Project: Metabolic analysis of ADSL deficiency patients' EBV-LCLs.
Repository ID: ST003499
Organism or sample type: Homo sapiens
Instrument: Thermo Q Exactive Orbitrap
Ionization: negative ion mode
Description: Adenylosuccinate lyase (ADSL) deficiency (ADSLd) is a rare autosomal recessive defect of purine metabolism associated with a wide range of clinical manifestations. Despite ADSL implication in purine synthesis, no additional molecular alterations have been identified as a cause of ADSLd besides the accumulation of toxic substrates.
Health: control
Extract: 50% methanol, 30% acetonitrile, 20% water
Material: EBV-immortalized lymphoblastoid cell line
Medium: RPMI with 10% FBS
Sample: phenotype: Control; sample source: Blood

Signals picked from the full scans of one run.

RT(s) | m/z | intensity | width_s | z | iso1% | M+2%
1087 | 515.851 | 1.4e5 | 12 | - | - | -
1087 | 115.001 | 1.3e5 | 9 | - | - | -
1087 | 180.971 | 1.3e5 | 9 | - | - | -
1087 | 674.796 | 1.3e5 | 5 | - | - | -
1087 | 288.888 | 8.3e4 | 14 | - | - | -
1087 | 450.843 | 7.4e4 | 14 | - | - | -
1088 | 362.892 | 6.7e5 | 15 | - | - | -
1088 | 462.869 | 5.6e5 | 13 | - | - | -
1088 | 100.975 | 3.5e5 | 11 | - | - | -
1088 | 310.936 | 3.5e5 | 15 | - | - | -
1088 | 568.833 | 3.0e5 | 13 | - | - | -
1088 | 370.873 | 2.0e5 | 16 | - | - | -
1088 | 461.838 | 1.9e5 | 9 | - | - | -
1088 | 334.923 | 1.6e5 | 14 | - | - | -
1088 | 640.782 | 1.6e5 | 5 | - | - | -
1088 | 290.933 | 1.4e5 | 13 | - | - | -
1088 | 122.964 | 1.3e5 | 9 | - | - | -
1088 | 567.803 | 1.3e5 | 9 | - | - | -
1088 | 417.856 | 1.3e5 | 11 | - | - | -
1088 | 134.973 | 1.3e5 | 21 | - | - | -
1088 | 791.741 | 1.2e5 | 15 | - | - | -
1088 | 91.988 | 5.8e4 | 18 | - | - | -
1088 | 449.862 | 5.8e4 | 11 | - | - | -
1089 | 124.002 | 8.3e5 | 21 | - | - | -
1089 | 182.989 | 4.2e5 | 19 | - | - | -
1089 | 840.701 | 4.0e5 | 9 | - | - | -
1089 | 207.953 | 2.7e5 | 20 | - | - | -
1089 | 146.980 | 2.5e5 | 18 | - | - | -
1089 | 230.947 | 2.3e5 | 16 | - | - | -
1089 | 266.929 | 1.9e5 | 19 | - | - | -
1089 | 397.862 | 1.8e5 | 9 | - | - | -
1089 | 134.986 | 1.5e5 | 30 | - | - | -
1089 | 502.824 | 1.2e5 | 4 | - | - | -
1091 | 408.856 | 9.1e5 | 9 | - | - | -
1091 | 562.799 | 5.5e5 | 10 | - | - | -
1091 | 734.737 | 2.9e5 | 9 | - | - | -
1091 | 100.997 | 2.5e5 | 8 | - | - | -
1091 | 164.978 | 2.0e5 | 13 | - | - | -
1091 | 356.375 | 1.5e5 | 8 | - | - | -
1091 | 184.975 | 1.4e5 | 16 | - | - | -
1091 | 584.808 | 1.3e5 | 5 | - | - | -
1091 | 668.764 | 1.3e5 | 6 | - | - | -
1091 | 620.785 | 1.2e5 | 6 | - | - | -
1091 | 100.992 | 9.8e4 | 24 | - | - | -
1092 | 628.771 | 8.4e5 | 10 | - | - | -
1092 | 375.870 | 6.2e5 | 10 | - | - | -
1092 | 302.891 | 1.7e5 | 8 | - | - | -
1092 | 458.833 | 1.3e5 | 5 | - | - | -
1092 | 673.767 | 1.2e5 | 5 | - | - | -
1092 | 199.134 | 1.1e5 | 4 | - | - | -
1093 | 500.826 | 6.5e5 | 10 | - | - | -
1093 | 72.970 | 6.3e5 | 6 | - | - | -
1093 | 328.889 | 4.1e5 | 10 | - | - | -
1093 | 456.860 | 2.5e5 | 9 | - | - | -
1093 | 606.790 | 1.8e5 | 8 | - | - | -
1093 | 82.974 | 1.7e5 | 16 | - | - | -
1093 | 85.986 | 1.3e5 | 21 | - | - | -
1093 | 750.710 | 1.2e5 | 6 | - | - | -
1093 | 166.951 | 1.1e5 | 9 | - | - | -
1095 | 394.861 | 5.0e5 | 9 | - | - | -
1095 | 284.899 | 3.4e5 | 11 | - | - | -
1095 | 363.860 | 3.3e5 | 10 | - | - | -
1095 | 644.746 | 3.0e5 | 8 | - | - | -
1095 | 578.773 | 2.2e5 | 6 | - | - | -
1095 | 383.856 | 1.9e5 | 8 | - | - | -
1095 | 218.927 | 1.3e5 | 9 | - | - | -
1095 | 478.843 | 1.1e5 | 9 | - | - | -
1095 | 378.866 | 1.0e5 | 11 | - | - | -
1095 | 359.871 | 8.8e4 | 9 | - | - | -
1096 | 118.958 | 8.2e5 | 5 | - | - | -
1096 | 372.878 | 4.9e5 | 11 | - | - | -
1096 | 266.914 | 4.9e5 | 10 | - | - | -
1096 | 472.809 | 4.4e5 | 8 | - | - | -
1096 | 538.781 | 4.2e5 | 9 | - | - | -
1096 | 272.901 | 2.4e5 | 10 | - | - | -
1096 | 434.815 | 1.7e5 | 6 | - | - | -
1096 | 424.830 | 1.7e5 | 5 | - | - | -
1096 | 312.895 | 1.4e5 | 14 | - | - | -
1096 | 622.763 | 1.0e5 | 6 | - | - | -
1096 | 282.904 | 7.9e4 | 11 | - | - | -
1096 | 112.962 | 7.8e4 | 20 | - | - | -
1096 | 350.896 | 7.6e4 | 8 | - | - | -
1096 | 220.945 | 7.3e4 | 5 | - | - | -
1097 | 222.924 | 6.5e5 | 14 | - | - | -
1097 | 516.799 | 3.5e5 | 8 | - | - | -
1097 | 206.929 | 2.9e5 | 10 | - | - | -
1097 | 368.842 | 1.9e5 | 8 | - | - | -
1097 | 488.783 | 1.8e5 | 6 | - | - | -
1097 | 161.958 | 1.8e5 | 15 | - | - | -
1097 | 532.774 | 1.7e5 | 8 | - | - | -
1097 | 278.881 | 1.6e5 | 10 | - | - | -
1097 | 594.747 | 1.5e5 | 5 | - | - | -
1097 | 660.720 | 1.4e5 | 5 | - | - | -
1097 | 472.835 | 1.4e5 | 9 | - | - | -
1097 | 240.890 | 1.2e5 | 10 | - | - | -
1097 | 344.853 | 8.2e4 | 10 | - | - | -
1097 | 203.929 | 7.6e4 | 6 | - | - | -
1097 | 286.917 | 6.9e4 | 9 | - | - | -
1097 | 390.851 | 6.4e4 | 12 | - | - | -
1097 | 304.861 | 5.9e4 | 8 | - | - | -
